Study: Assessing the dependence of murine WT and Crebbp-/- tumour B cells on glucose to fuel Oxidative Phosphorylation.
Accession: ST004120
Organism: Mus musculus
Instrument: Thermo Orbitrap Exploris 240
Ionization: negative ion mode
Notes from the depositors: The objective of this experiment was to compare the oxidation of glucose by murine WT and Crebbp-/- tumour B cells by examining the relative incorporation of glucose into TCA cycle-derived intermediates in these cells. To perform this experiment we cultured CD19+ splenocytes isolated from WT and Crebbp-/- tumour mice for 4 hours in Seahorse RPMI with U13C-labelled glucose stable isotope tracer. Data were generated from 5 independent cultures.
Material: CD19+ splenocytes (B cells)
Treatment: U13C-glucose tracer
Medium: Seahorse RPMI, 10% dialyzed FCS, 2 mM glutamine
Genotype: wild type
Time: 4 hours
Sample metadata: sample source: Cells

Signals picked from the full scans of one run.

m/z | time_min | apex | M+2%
521.983 | 11.79 | 3.8e4 | -
73.030 | 11.80 | 4.3e5 | -
81.046 | 11.82 | 6.0e5 | -
74.025 | 11.85 | 1.4e5 | -
240.143 | 11.93 | 3.3e4 | -
272.883 | 11.95 | 6.6e5 | -
117.929 | 11.95 | 3.6e5 | -
114.934 | 11.95 | 1.5e5 | -
273.883 | 11.95 | 1.4e5 | -
118.927 | 11.95 | 8.1e4 | -
350.860 | 11.95 | 7.9e4 | -
198.954 | 12.00 | 5.3e4 | -
347.987 | 12.00 | 4.3e4 | -
235.954 | 12.01 | 7.2e4 | -
162.960 | 12.03 | 6.1e4 | -
208.935 | 12.03 | 4.0e4 | -
216.934 | 12.03 | 3.6e4 | -
341.971 | 12.03 | 3.5e4 | -
272.883 | 12.09 | 6.9e5 | -
117.929 | 12.09 | 2.8e5 | -
273.883 | 12.09 | 1.6e5 | -
350.860 | 12.09 | 1.0e5 | -
196.905 | 12.09 | 7.3e4 | -
193.026 | 12.14 | 1.7e5 | -
145.098 | 12.19 | 3.6e4 | -
117.929 | 12.24 | 4.6e5 | -
192.911 | 12.24 | 3.1e5 | -
273.883 | 12.24 | 1.5e5 | -
196.903 | 12.24 | 1.5e5 | -
118.927 | 12.24 | 1.1e5 | -
196.910 | 12.24 | 1.0e5 | -
118.918 | 12.24 | 7.3e4 | -
270.889 | 12.24 | 4.6e4 | -
377.142 | 12.26 | 6.4e4 | -
170.082 | 12.27 | 3.6e4 | -
81.046 | 12.29 | 5.7e5 | -
114.934 | 12.29 | 2.0e5 | -
350.860 | 12.29 | 7.8e4 | -
112.937 | 12.32 | 4.3e4 | -
386.182 | 12.34 | 3.5e4 | -
193.026 | 12.35 | 1.5e5 | -
196.976 | 12.35 | 4.3e4 | -
313.931 | 12.37 | 4.3e4 | -
117.929 | 12.44 | 3.6e5 | -
192.911 | 12.44 | 3.3e5 | -
273.883 | 12.44 | 1.7e5 | -
114.934 | 12.44 | 1.5e5 | -
350.860 | 12.44 | 1.3e5 | -
196.903 | 12.44 | 1.2e5 | -
196.904 | 12.44 | 9.1e4 | -
118.927 | 12.44 | 7.6e4 | -
143.916 | 12.44 | 3.5e4 | -
232.925 | 12.50 | 1.4e5 | -
165.058 | 12.50 | 8.0e4 | -
226.108 | 12.50 | 3.8e4 | -
81.046 | 12.52 | 5.6e5 | -
239.140 | 12.52 | 2.0e5 | -
162.960 | 12.53 | 6.4e4 | -
235.079 | 12.55 | 7.1e4 | -
229.062 | 12.55 | 4.9e4 | -
315.045 | 12.55 | 4.7e4 | -
154.947 | 12.57 | 2.0e5 | -
195.086 | 12.57 | 1.8e5 | -
293.063 | 12.57 | 1.0e5 | -
384.192 | 12.57 | 8.6e4 | -
271.081 | 12.57 | 7.2e4 | -
301.051 | 12.57 | 3.4e4 | -
81.046 | 12.58 | 5.6e5 | -
131.083 | 12.58 | 1.3e5 | -
178.060 | 12.58 | 4.9e4 | -
362.148 | 12.58 | 4.3e4 | -
444.199 | 12.58 | 3.3e4 | -
237.124 | 12.60 | 3.7e5 | -
169.098 | 12.60 | 3.3e5 | -
174.955 | 12.60 | 7.7e4 | -
343.063 | 12.60 | 6.6e4 | -
272.883 | 12.63 | 6.6e5 | -
192.911 | 12.63 | 2.6e5 | -
117.929 | 12.63 | 2.1e5 | -
273.883 | 12.63 | 1.3e5 | -
196.903 | 12.63 | 1.1e5 | -
173.958 | 12.66 | 1.2e5 | -
238.108 | 12.68 | 1.5e5 | -
266.038 | 12.78 | 3.9e4 | -
234.926 | 12.79 | 4.1e4 | -
580.258 | 12.81 | 1.1e5 | -
117.929 | 12.90 | 5.9e5 | -
272.883 | 12.90 | 5.4e5 | -
114.934 | 12.90 | 2.8e5 | -
192.911 | 12.90 | 2.6e5 | -
118.927 | 12.90 | 1.7e5 | -
196.903 | 12.90 | 1.0e5 | -
273.883 | 12.90 | 9.2e4 | -
118.918 | 12.90 | 7.4e4 | -
196.905 | 12.92 | 4.8e4 | -
91.022 | 12.95 | 4.9e5 | -
96.977 | 12.95 | 9.4e4 | -
165.058 | 12.97 | 7.3e4 | -
250.037 | 12.97 | 6.9e4 | -
162.960 | 13.00 | 7.8e4 | -
293.176 | 13.00 | 5.5e4 | -
272.883 | 13.10 | 5.7e5 | -
117.929 | 13.10 | 3.7e5 | -
192.911 | 13.10 | 3.0e5 | -
114.934 | 13.10 | 1.5e5 | -
196.903 | 13.10 | 1.2e5 | -
273.883 | 13.10 | 1.2e5 | -
118.927 | 13.10 | 9.8e4 | -
118.918 | 13.10 | 8.1e4 | -
94.982 | 13.10 | 3.3e4 | -
206.047 | 13.15 | 1.9e5 | -
81.046 | 13.16 | 5.2e5 | -
164.035 | 13.16 | 4.0e4 | -
165.058 | 13.18 | 8.4e4 | -
195.906 | 13.20 | 6.7e5 | -
272.883 | 13.20 | 4.0e5 | -
192.911 | 13.20 | 2.1e5 | -
273.883 | 13.20 | 7.9e4 | -
196.903 | 13.20 | 7.7e4 | -
196.904 | 13.21 | 4.9e4 | -
117.929 | 13.24 | 4.3e5 | -
114.934 | 13.24 | 1.7e5 | -
118.927 | 13.24 | 9.8e4 | -
118.918 | 13.24 | 7.5e4 | -
240.022 | 13.26 | 5.5e4 | -
91.022 | 13.31 | 4.7e5 | -
188.954 | 13.31 | 3.3e4 | -
408.891 | 13.34 | 4.2e4 | -
195.906 | 13.37 | 7.1e5 | -
272.883 | 13.37 | 4.3e5 | -
117.929 | 13.37 | 2.1e5 | -
192.911 | 13.37 | 2.1e5 | -
273.883 | 13.37 | 9.3e4 | -
196.903 | 13.37 | 7.1e4 | -
268.071 | 13.42 | 4.8e4 | -
91.022 | 13.47 | 4.8e5 | -
73.030 | 13.47 | 4.1e5 | -
272.883 | 13.48 | 5.3e5 | -
114.934 | 13.48 | 3.1e5 | -
192.911 | 13.48 | 2.6e5 | -
118.927 | 13.48 | 1.8e5 | -
273.883 | 13.48 | 1.3e5 | -
196.903 | 13.48 | 1.1e5 | -
118.918 | 13.48 | 9.2e4 | -
165.058 | 13.52 | 7.9e4 | -
81.046 | 13.55 | 5.1e5 | -
90.971 | 13.55 | 3.3e5 | -
355.098 | 13.57 | 3.3e4 | -
74.994 | 13.61 | 9.7e4 | -
165.058 | 13.63 | 7.3e4 | -
272.883 | 13.70 | 4.6e5 | -
192.911 | 13.70 | 2.1e5 | -
273.883 | 13.70 | 1.1e5 | -
114.934 | 13.70 | 7.1e4 | -
196.910 | 13.70 | 6.5e4 | -
196.905 | 13.70 | 5.7e4 | -
350.860 | 13.70 | 5.5e4 | -
118.927 | 13.70 | 3.8e4 | -
165.058 | 13.71 | 6.4e4 | -
117.929 | 13.78 | 4.5e5 | -
114.934 | 13.78 | 2.2e5 | -
118.927 | 13.78 | 1.1e5 | -
81.046 | 13.86 | 4.8e5 | -
165.058 | 13.86 | 7.1e4 | -
430.873 | 13.86 | 3.4e4 | -
162.960 | 13.87 | 8.6e4 | -
328.925 | 13.91 | 1.7e5 | -
406.902 | 13.91 | 1.2e5 | -
250.948 | 13.96 | 2.2e5 | -
140.966 | 14.02 | 4.2e4 | -
80.965 | 14.05 | 7.1e5 | -
94.993 | 14.10 | 3.2e5 | -
305.994 | 14.12 | 5.7e4 | -
162.960 | 14.15 | 1.1e5 | -
165.058 | 14.18 | 8.1e4 | -
81.046 | 14.22 | 4.5e5 | -
80.965 | 14.23 | 6.9e5 | -
332.896 | 14.25 | 3.9e4 | -
329.925 | 14.25 | 3.2e4 | -
162.960 | 14.31 | 1.1e5 | -
314.886 | 14.33 | 8.2e4 | -
94.993 | 14.35 | 3.4e5 | -
73.030 | 14.36 | 4.0e5 | -
195.906 | 14.36 | 2.8e5 | -
272.883 | 14.36 | 2.0e5 | -
114.934 | 14.36 | 4.7e4 | -
96.970 | 14.41 | 6.1e5 | -
172.970 | 14.43 | 1.3e5 | -
154.960 | 14.45 | 5.5e4 | -
354.878 | 14.46 | 6.1e4 | -
254.919 | 14.48 | 1.3e5 | -
162.960 | 14.53 | 1.7e5 | -
165.058 | 14.53 | 8.5e4 | -
80.965 | 14.54 | 7.0e5 | -
81.046 | 14.54 | 4.3e5 | -
156.943 | 14.54 | 1.4e5 | -
91.022 | 14.56 | 4.8e5 | -
294.911 | 14.61 | 6.9e4 | -
81.046 | 14.64 | 4.3e5 | -
280.873 | 14.67 | 4.9e4 | -
194.952 | 14.69 | 1.1e5 | -
376.860 | 14.69 | 4.5e4 | -
94.993 | 14.71 | 3.7e5 | -
290.029 | 14.71 | 8.8e4 | -
272.019 | 14.72 | 9.0e4 | -
316.894 | 14.72 | 3.7e4 | -
195.906 | 14.75 | 5.4e5 | -
117.929 | 14.75 | 2.7e5 | -
272.883 | 14.75 | 1.9e5 | -
192.911 | 14.75 | 1.7e5 | -
94.993 | 14.77 | 3.4e5 | -
80.965 | 14.79 | 7.1e5 | -
312.011 | 14.79 | 2.0e5 | -
180.958 | 14.79 | 1.1e5 | -
346.845 | 14.79 | 3.4e4 | -
222.915 | 14.80 | 1.9e5 | -
262.907 | 14.82 | 1.8e5 | -
196.936 | 14.82 | 6.3e4 | -
286.922 | 14.82 | 4.9e4 | -
300.917 | 14.82 | 4.9e4 | -
246.930 | 14.84 | 1.0e5 | -
234.945 | 14.84 | 6.8e4 | -
204.913 | 14.84 | 5.6e4 | -
188.939 | 14.85 | 4.8e5 | -
224.916 | 14.85 | 1.9e5 | -
328.879 | 14.85 | 1.7e5 | -
377.983 | 14.85 | 1.3e5 | -
244.906 | 14.85 | 9.6e4 | -
382.866 | 14.85 | 3.5e4 | -
264.908 | 14.87 | 1.5e5 | -
417.975 | 14.87 | 8.8e4 | -
350.870 | 14.87 | 8.7e4 | -
330.880 | 14.87 | 8.2e4 | -
483.947 | 14.87 | 6.0e4 | -
312.902 | 14.87 | 4.2e4 | -
527.973 | 14.87 | 4.0e4 | -
368.872 | 14.87 | 3.5e4 | -
288.887 | 14.87 | 3.3e4 | -
370.872 | 14.89 | 1.5e5 | -
394.851 | 14.89 | 1.2e5 | -
434.843 | 14.89 | 1.0e5 | -
310.878 | 14.89 | 9.8e4 | -
304.901 | 14.89 | 7.8e4 | -
352.894 | 14.89 | 6.9e4 | -
250.920 | 14.89 | 5.3e4 | -
611.956 | 14.89 | 5.3e4 | -
258.909 | 14.89 | 5.1e4 | -
311.891 | 14.90 | 1.7e5 | -
436.844 | 14.90 | 1.4e5 | -
500.815 | 14.90 | 7.4e4 | -
589.911 | 14.90 | 6.7e4 | -
115.004 | 14.90 | 6.5e4 | -
418.866 | 14.90 | 6.2e4 | -
606.779 | 14.90 | 5.3e4 | -
522.806 | 14.90 | 4.7e4 | -
406.881 | 14.90 | 3.4e4 | -
291.895 | 14.92 | 1.8e5 | -
450.841 | 14.92 | 1.6e5 | -
417.855 | 14.92 | 1.6e5 | -
372.893 | 14.92 | 1.2e5 | -
303.903 | 14.92 | 1.1e5 | -
408.854 | 14.92 | 1.1e5 | -
356.885 | 14.92 | 1.1e5 | -
336.889 | 14.92 | 9.3e4 | -
416.842 | 14.92 | 9.0e4 | -
564.791 | 14.92 | 9.0e4 | -
478.858 | 14.92 | 8.0e4 | -
355.872 | 14.92 | 7.8e4 | -
438.865 | 14.92 | 7.6e4 | -
548.817 | 14.92 | 6.5e4 | -
542.809 | 14.92 | 5.6e4 | -
476.837 | 14.92 | 4.1e4 | -
210.081 | 14.92 | 3.8e4 | -
629.904 | 14.92 | 3.3e4 | -
346.888 | 14.92 | 3.3e4 | -
344.877 | 14.93 | 2.3e5 | -
364.873 | 14.93 | 2.0e5 | -
376.865 | 14.93 | 1.6e5 | -
396.861 | 14.93 | 1.6e5 | -
397.859 | 14.93 | 1.6e5 | -
609.788 | 14.93 | 1.2e5 | -
503.824 | 14.93 | 1.1e5 | -
556.806 | 14.93 | 1.0e5 | -
462.849 | 14.93 | 1.0e5 | -
120.972 | 14.93 | 1.0e5 | -
588.794 | 14.93 | 1.0e5 | -
389.870 | 14.93 | 8.1e4 | -
515.831 | 14.93 | 7.8e4 | -
670.755 | 14.93 | 7.3e4 | -
419.866 | 14.93 | 7.2e4 | -
386.880 | 14.93 | 6.9e4 | -
442.853 | 14.93 | 5.5e4 | -
412.886 | 14.93 | 5.4e4 | -
456.835 | 14.93 | 5.3e4 | -
735.749 | 14.93 | 5.0e4 | -
611.799 | 14.93 | 4.6e4 | -
628.770 | 14.93 | 4.4e4 | -
840.698 | 14.93 | 3.9e4 | -
449.843 | 14.95 | 1.1e5 | -
641.776 | 14.95 | 1.1e5 | -
555.807 | 14.95 | 1.0e5 | -
409.867 | 14.95 | 1.0e5 | -
662.771 | 14.95 | 1.0e5 | -
323.883 | 14.95 | 8.8e4 | -
523.819 | 14.95 | 8.8e4 | -
482.829 | 14.95 | 8.8e4 | -
576.802 | 14.95 | 8.7e4 | -
715.754 | 14.95 | 8.6e4 | -
747.740 | 14.95 | 8.4e4 | -
399.870 | 14.95 | 8.0e4 | -
630.784 | 14.95 | 7.7e4 | -
384.876 | 14.95 | 7.7e4 | -
429.847 | 14.95 | 7.6e4 | -
558.816 | 14.95 | 7.5e4 | -
505.834 | 14.95 | 7.5e4 | -
470.837 | 14.95 | 7.3e4 | -
568.813 | 14.95 | 7.1e4 | -
821.717 | 14.95 | 6.9e4 | -
538.821 | 14.95 | 6.9e4 | -
620.783 | 14.95 | 6.7e4 | -
673.765 | 14.95 | 6.6e4 | -
375.869 | 14.95 | 6.5e4 | -
714.753 | 14.95 | 6.2e4 | -
726.747 | 14.95 | 6.0e4 | -
331.894 | 14.95 | 5.1e4 | -
366.884 | 14.95 | 5.0e4 | -
651.778 | 14.95 | 4.8e4 | -
693.761 | 14.95 | 4.5e4 | -
702.760 | 14.95 | 4.5e4 | -
682.766 | 14.95 | 4.2e4 | -
841.715 | 14.95 | 4.1e4 | -
439.862 | 14.95 | 3.8e4 | -
91.022 | 14.96 | 5.5e5 | -
89.043 | 14.96 | 3.2e5 | -
629.784 | 14.96 | 8.2e4 | -
485.838 | 14.96 | 7.8e4 | -
644.785 | 14.96 | 7.7e4 | -
333.899 | 14.96 | 6.7e4 | -
621.796 | 14.96 | 5.8e4 | -
591.803 | 14.96 | 5.8e4 | -
800.724 | 14.96 | 5.6e4 | -
788.734 | 14.96 | 5.1e4 | -
736.749 | 14.96 | 4.7e4 | -
664.781 | 14.96 | 4.6e4 | -
417.862 | 14.96 | 4.1e4 | -
418.856 | 14.96 | 3.8e4 | -
640.779 | 14.96 | 3.6e4 | -
661.771 | 14.98 | 7.1e4 | -
694.758 | 14.98 | 6.2e4 | -
768.735 | 14.98 | 5.7e4 | -
786.733 | 14.98 | 5.3e4 | -
730.089 | 14.98 | 5.1e4 | -
567.801 | 14.98 | 4.6e4 | -
674.778 | 14.98 | 4.4e4 | -
608.789 | 14.98 | 4.1e4 | -
130.087 | 14.99 | 5.1e4 | -
716.755 | 14.99 | 4.6e4 | -
844.045 | 14.99 | 4.2e4 | -
578.813 | 14.99 | 3.4e4 | -
81.046 | 15.01 | 5.2e5 | -
694.807 | 15.01 | 6.6e4 | -
808.725 | 15.01 | 5.2e4 | -
681.434 | 15.01 | 4.3e4 | -
787.398 | 15.01 | 3.8e4 | -
752.078 | 15.01 | 3.6e4 | -
91.022 | 15.02 | 7.0e5 | -
73.030 | 15.02 | 5.4e5 | -
145.983 | 15.02 | 2.3e5 | -
134.986 | 15.02 | 5.6e4 | -
789.779 | 15.02 | 5.5e4 | -
676.111 | 15.04 | 7.3e4 | -
760.428 | 15.04 | 6.9e4 | -
682.125 | 15.04 | 4.5e4 | -
704.106 | 15.06 | 2.4e5 | -
754.750 | 15.07 | 1.9e5 | -
830.738 | 15.07 | 1.4e5 | -
860.715 | 15.07 | 1.4e5 | -
640.791 | 15.07 | 1.3e5 | -
895.702 | 15.07 | 8.4e4 | -
94.030 | 15.07 | 5.1e4 | -
224.916 | 15.09 | 1.4e5 | -
838.726 | 15.09 | 1.2e5 | -
845.392 | 15.09 | 1.2e5 | -
83.724 | 15.09 | 1.1e5 | -
228.923 | 15.10 | 4.4e5 | -
780.743 | 15.10 | 7.5e4 | -
242.948 | 15.12 | 5.3e5 | -
182.989 | 15.12 | 3.4e5 | -
122.970 | 15.12 | 2.4e5 | -
782.077 | 15.12 | 2.3e5 | -
180.926 | 15.12 | 2.2e5 | -
692.781 | 15.12 | 2.0e5 | -
71.011 | 15.12 | 2.0e5 | -
359.891 | 15.12 | 1.9e5 | -
717.446 | 15.12 | 1.8e5 | -
227.948 | 15.12 | 1.3e5 | -
747.090 | 15.12 | 9.1e4 | -
162.931 | 15.12 | 8.9e4 | -
708.773 | 15.12 | 8.3e4 | -
203.082 | 15.13 | 7.1e5 | -
